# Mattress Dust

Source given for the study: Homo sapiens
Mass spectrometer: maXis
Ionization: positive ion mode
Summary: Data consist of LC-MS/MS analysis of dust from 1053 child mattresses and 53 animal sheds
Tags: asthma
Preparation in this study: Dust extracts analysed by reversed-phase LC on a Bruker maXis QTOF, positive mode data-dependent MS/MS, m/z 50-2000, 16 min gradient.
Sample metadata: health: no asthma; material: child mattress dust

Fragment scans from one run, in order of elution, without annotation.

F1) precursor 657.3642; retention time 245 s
657.3644 / 100 | 655.3200 / 3

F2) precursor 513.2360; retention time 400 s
230.2466 / 100 | 231.2517 / 15 | 413.1410 / 10 | 513.2432 / 9 | 285.1030 / 6 | 212.2385 / 5

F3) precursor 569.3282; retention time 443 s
569.3293 / 100 | 483.2547 / 5

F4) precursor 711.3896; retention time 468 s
711.3872 / 100

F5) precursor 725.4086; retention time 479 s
725.4072 / 100 | 497.2715 / 2

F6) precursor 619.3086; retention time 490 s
619.3089 / 100 | 499.3624 / 10 | 617.3670 / 6

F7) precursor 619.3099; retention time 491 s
619.3090 / 100 | 499.3589 / 10 | 617.3679 / 3 | 133.0828 / 3

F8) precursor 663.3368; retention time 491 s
663.3359 / 100 | 543.3808 / 7 | 544.3846 / 3

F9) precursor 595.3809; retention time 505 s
595.3793 / 100 | 509.2741 / 5

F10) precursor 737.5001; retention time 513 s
737.5005 / 100

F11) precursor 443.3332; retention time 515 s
443.3335 / 100 | 441.3188 / 5

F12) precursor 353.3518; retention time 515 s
353.3514 / 100

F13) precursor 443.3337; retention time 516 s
443.3340 / 100 | 283.2603 / 14 | 340.3193 / 7 | 341.3170 / 6

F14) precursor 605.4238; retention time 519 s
605.4244 / 100

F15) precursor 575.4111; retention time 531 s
575.4086 / 100 | 105.0701 / 6

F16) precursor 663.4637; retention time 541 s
663.4641 / 100

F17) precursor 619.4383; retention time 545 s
619.4392 / 100

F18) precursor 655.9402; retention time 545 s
133.0866 / 100 | 166.0915 / 43 | 177.1117 / 40 | 221.1346 / 27 | 333.1902 / 26 | 144.0756 / 25 | 265.1668 / 25 | 377.2114 / 24 | 515.2552 / 22 | 188.1036 / 21 | 197.2255 / 21 | 155.0998 / 20 | 146.0921 / 20 | 413.2744 / 19

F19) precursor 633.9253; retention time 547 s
177.1122 / 100 | 133.0841 / 98 | 377.2122 / 75 | 144.0734 / 69 | 166.0883 / 69 | 221.1344 / 50 | 333.1898 / 42 | 419.2262 / 39 | 210.1111 / 35 | 631.4440 / 29

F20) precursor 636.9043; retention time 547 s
636.9038 / 100 | 133.0836 / 9 | 166.0935 / 9 | 333.1906 / 8 | 144.0780 / 6 | 221.1412 / 6 | 635.3933 / 5

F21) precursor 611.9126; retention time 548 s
177.1107 / 100 | 133.0854 / 82 | 144.0765 / 54 | 166.0870 / 48 | 188.1015 / 46 | 221.1379 / 43 | 377.2130 / 35 | 333.1860 / 34 | 289.1609 / 25 | 375.1985 / 24 | 102.0686 / 22 | 210.1156 / 22 | 298.1705 / 18 | 419.2263 / 18

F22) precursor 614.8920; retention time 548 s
614.8936 / 100 | 177.1094 / 12 | 133.0854 / 8 | 166.0889 / 7 | 144.0731 / 6 | 188.1006 / 4

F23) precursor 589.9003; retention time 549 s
133.0856 / 100 | 177.1123 / 81 | 377.2117 / 47 | 333.1842 / 46 | 144.0759 / 42 | 166.0884 / 31 | 188.1010 / 25 | 285.2787 / 20 | 221.1375 / 20 | 134.0865 / 17 | 419.2290 / 17 | 457.3103 / 16 | 421.2406 / 16 | 289.1651 / 15 | 161.1131 / 15 | 375.1978 / 15 | 422.2425 / 14 | 376.2137 / 14 | 232.1265 / 14 | 334.1959 / 13 | 569.3099 / 13 | 210.1132 / 13

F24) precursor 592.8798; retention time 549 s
592.8801 / 100 | 177.1112 / 6 | 333.1847 / 6 | 221.1403 / 4 | 377.2081 / 4 | 144.0754 / 4 | 289.1647 / 4 | 133.0863 / 3 | 378.2170 / 3 | 166.0884 / 3 | 188.1067 / 3

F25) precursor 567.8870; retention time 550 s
177.1121 / 100 | 133.0858 / 92 | 144.0759 / 61 | 333.1852 / 47 | 377.2119 / 35 | 166.0870 / 33 | 419.2303 / 29 | 221.1388 / 28 | 232.1301 / 22 | 375.1996 / 21 | 188.1048 / 20 | 481.2537 / 17 | 413.2751 / 16 | 199.0959 / 14 | 289.1617 / 14

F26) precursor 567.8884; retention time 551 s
133.0862 / 100 | 177.1116 / 89 | 377.2145 / 72 | 166.0879 / 69 | 333.1853 / 69 | 144.0770 / 63 | 221.1369 / 54 | 188.0997 / 41 | 289.1589 / 38 | 222.1398 / 37 | 421.2404 / 34 | 463.2429 / 27 | 232.1283 / 26 | 457.3094 / 24 | 429.2818 / 23 | 124.0777 / 22 | 334.1932 / 20

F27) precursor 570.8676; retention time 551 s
570.8672 / 100 | 133.0851 / 7 | 144.0759 / 6 | 377.2117 / 5 | 378.2245 / 5 | 166.0901 / 5 | 177.1112 / 4 | 188.1032 / 4 | 333.1892 / 3 | 289.1603 / 3 | 331.1786 / 3 | 457.3042 / 3 | 221.1421 / 2

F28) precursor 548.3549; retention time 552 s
548.3520 / 100 | 177.1121 / 7 | 377.2124 / 4 | 166.0895 / 4 | 144.0760 / 3 | 333.1856 / 3 | 133.0863 / 3 | 545.3989 / 3 | 221.1384 / 2 | 188.1067 / 2 | 289.1620 / 2 | 545.8462 / 2 | 546.3904 / 2 | 481.2640 / 1 | 545.3573 / 1 | 391.1944 / 1 | 210.1133 / 1 | 134.0885 / 1 | 421.2315 / 1 | 419.2198 / 1 | 525.2911 / 1

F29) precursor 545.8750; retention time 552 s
133.0858 / 100 | 177.1122 / 78 | 144.0752 / 60 | 166.0887 / 52 | 333.1873 / 33 | 377.2144 / 27 | 188.1052 / 27 | 289.1605 / 26 | 221.1392 / 25 | 331.1738 / 25 | 178.1174 / 21 | 334.1860 / 17 | 413.2838 / 17 | 525.2873 / 16 | 265.1620 / 14 | 543.3896 / 14 | 375.1982 / 14 | 385.2573 / 14

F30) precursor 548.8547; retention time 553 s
548.8530 / 100 | 133.0868 / 10 | 177.1113 / 6 | 377.2118 / 6 | 333.1819 / 5 | 144.0761 / 4 | 166.0896 / 4 | 188.1018 / 3 | 546.4091 / 3 | 334.1910 / 3 | 221.1357 / 3 | 421.2381 / 3 | 289.1613 / 2 | 546.3453 / 2 | 375.2022 / 2 | 427.2967 / 2 | 265.1639 / 2 | 399.2654 / 2 | 525.2847 / 2 | 378.2075 / 2 | 134.0917 / 2

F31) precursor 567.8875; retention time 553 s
133.0874 / 100 | 177.1117 / 71 | 166.0892 / 67 | 144.0758 / 54 | 377.2145 / 43 | 333.1872 / 37 | 399.2731 / 30

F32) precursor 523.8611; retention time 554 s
133.0857 / 100 | 177.1108 / 87 | 144.0746 / 80 | 333.1862 / 42 | 377.2144 / 37 | 166.0899 / 30 | 221.1375 / 20 | 155.0992 / 18 | 289.1591 / 18 | 210.1164 / 16 | 188.1019 / 14 | 134.0889 / 12 | 102.0683 / 11 | 124.0771 / 11 | 334.1922 / 11 | 429.2798 / 11 | 378.2189 / 11

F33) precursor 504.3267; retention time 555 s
504.3268 / 100 | 333.1885 / 8 | 177.1104 / 7 | 133.0857 / 7 | 144.0756 / 7 | 166.0884 / 6 | 481.2610 / 4 | 377.2138 / 4 | 289.1599 / 4 | 375.2060 / 3 | 463.2548 / 3 | 501.3106 / 3 | 501.8172 / 3 | 155.0991 / 3 | 221.1341 / 3 | 501.3729 / 2 | 502.3242 / 2

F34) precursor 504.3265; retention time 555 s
504.3262 / 100 | 144.0762 / 8 | 177.1118 / 6 | 133.0853 / 5 | 333.1885 / 4 | 166.0885 / 3 | 501.8201 / 3 | 377.2131 / 3 | 501.3234 / 3 | 289.1572 / 2 | 501.3732 / 2 | 502.3722 / 2 | 221.1343 / 2 | 421.2458 / 2 | 413.2890 / 2 | 419.2227 / 2 | 375.1975 / 2 | 481.2613 / 2 | 378.2138 / 1 | 443.2952 / 1 | 463.2466 / 1

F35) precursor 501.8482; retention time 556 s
133.0861 / 100 | 177.1112 / 95 | 144.0759 / 61 | 289.1579 / 45 | 377.2144 / 44 | 481.2578 / 38 | 333.1868 / 37 | 166.0910 / 32 | 265.1614 / 28 | 331.1707 / 25 | 499.3543 / 22 | 419.2172 / 22 | 413.2836 / 22 | 155.0981 / 21 | 210.1112 / 20 | 222.1400 / 20 | 188.1014 / 18 | 375.2008 / 18 | 422.2462 / 17 | 421.2419 / 17

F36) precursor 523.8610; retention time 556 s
144.0755 / 100 | 133.0860 / 77 | 177.1134 / 67 | 377.2133 / 51 | 289.1605 / 38 | 166.0917 / 35 | 265.1650 / 27 | 290.1617 / 25 | 481.2704 / 24 | 221.1349 / 23 | 507.2810 / 23 | 210.1126 / 21 | 188.1016 / 19 | 309.1932 / 19

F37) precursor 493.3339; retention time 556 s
491.4163 / 100 | 333.1852 / 5 | 133.0859 / 5 | 177.1118 / 5 | 377.2135 / 4 | 102.0652 / 3 | 155.0981 / 3 | 289.1630 / 2 | 421.2406 / 2 | 221.1404 / 2 | 443.2984 / 2 | 399.2702 / 2 | 419.2147 / 2

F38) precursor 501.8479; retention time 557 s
144.0764 / 100 | 133.0846 / 81 | 333.1880 / 78 | 177.1113 / 72 | 481.2645 / 45 | 166.0896 / 43 | 289.1609 / 35 | 375.2014 / 33 | 221.1349 / 30 | 377.2127 / 29 | 457.3032 / 20 | 102.0650 / 20 | 117.0910 / 18 | 243.1210 / 18 | 334.1902 / 18 | 413.3060 / 17 | 427.3022 / 16 | 421.2411 / 15

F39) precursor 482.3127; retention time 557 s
482.3130 / 100 | 133.0853 / 10 | 177.1126 / 8 | 333.1880 / 6 | 377.2104 / 5 | 144.0744 / 4 | 289.1591 / 3 | 221.1373 / 3 | 166.0889 / 3 | 375.1946 / 2 | 479.2935 / 2 | 419.2246 / 2 | 421.2371 / 2 | 479.2384 / 2 | 457.3104 / 2 | 457.7796 / 2 | 335.1938 / 2 | 134.0885 / 1 | 178.1127 / 1

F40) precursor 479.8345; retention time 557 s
133.0846 / 100 | 144.0766 / 61 | 177.1119 / 60 | 333.1889 / 60 | 377.2115 / 45 | 166.0887 / 37 | 221.1385 / 35 | 421.2384 / 29 | 289.1611 / 27 | 375.1959 / 25 | 463.2425 / 24 | 419.2234 / 24 | 178.1127 / 23 | 413.2888 / 20 | 457.2996 / 20 | 303.1494 / 18 | 245.1312 / 16 | 429.2768 / 16 | 175.0960 / 16 | 385.2501 / 15 | 427.2953 / 15

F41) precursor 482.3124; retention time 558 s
482.3103 / 100 | 133.0862 / 9 | 177.1099 / 7 | 289.1621 / 7 | 377.2150 / 6 | 333.1850 / 5 | 144.0749 / 5 | 479.7987 / 4 | 166.0888 / 3 | 463.2519 / 3 | 437.2282 / 3 | 479.3010 / 2 | 290.1583 / 2 | 421.2422 / 2 | 419.2245 / 2 | 435.2036 / 2 | 217.0968 / 2 | 334.1917 / 2 | 375.2018 / 2 | 261.1228 / 2

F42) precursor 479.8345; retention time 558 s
133.0851 / 100 | 177.1128 / 56 | 144.0762 / 49 | 333.1892 / 40 | 221.1378 / 35 | 166.0907 / 34 | 289.1609 / 34 | 377.2136 / 32 | 331.1675 / 31 | 124.0789 / 28 | 155.0961 / 23 | 334.1898 / 22 | 419.2194 / 21 | 457.3107 / 21 | 463.2616 / 19 | 375.2022 / 17 | 437.2329 / 17 | 287.1375 / 17 | 199.0898 / 17 | 376.2053 / 16 | 265.1660 / 15 | 427.2969 / 15

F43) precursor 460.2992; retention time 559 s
460.2980 / 100 | 144.0748 / 9 | 377.2135 / 7 | 133.0858 / 6 | 333.1874 / 5 | 289.1618 / 5 | 457.7928 / 4 | 177.1131 / 4 | 437.2363 / 3 | 457.2964 / 3

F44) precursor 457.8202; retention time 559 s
133.0849 / 100 | 177.1098 / 96 | 377.2133 / 75 | 333.1885 / 70 | 144.0758 / 68 | 166.0900 / 67 | 435.2794 / 57 | 189.0414 / 52 | 221.1337 / 52 | 289.1611 / 44 | 437.2282 / 41 | 419.2240 / 40 | 334.1837 / 38 | 117.0914 / 37 | 375.1939 / 36 | 427.2985 / 31 | 207.0485 / 30 | 347.1607 / 30

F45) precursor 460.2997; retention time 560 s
460.2982 / 100 | 333.1875 / 8 | 377.2127 / 7 | 457.7861 / 5 | 133.0857 / 4 | 166.0886 / 3 | 419.2143 / 3 | 144.0794 / 3 | 375.2014 / 3 | 177.1087 / 3 | 289.1580 / 3 | 457.2869 / 3 | 199.0956 / 3 | 277.0987 / 3

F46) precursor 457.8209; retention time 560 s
177.1098 / 100 | 377.2069 / 66 | 419.2213 / 51 | 289.1609 / 46 | 133.0855 / 33 | 144.0771 / 33 | 334.1880 / 32 | 221.1351 / 30 | 166.0890 / 28 | 435.2835 / 27 | 333.1837 / 26 | 189.0450 / 24 | 375.1914 / 23

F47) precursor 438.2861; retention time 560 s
438.2878 / 100

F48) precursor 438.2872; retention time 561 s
438.2864 / 100 | 144.0768 / 11 | 435.7780 / 11 | 435.2794 / 9 | 419.2198 / 9 | 333.1875 / 8 | 377.2188 / 6

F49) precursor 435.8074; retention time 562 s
133.0870 / 100 | 177.1118 / 93 | 144.0761 / 61 | 189.0444 / 54

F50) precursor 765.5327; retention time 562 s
765.5320 / 100

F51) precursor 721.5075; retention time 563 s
721.5073 / 100 | 721.3922 / 1
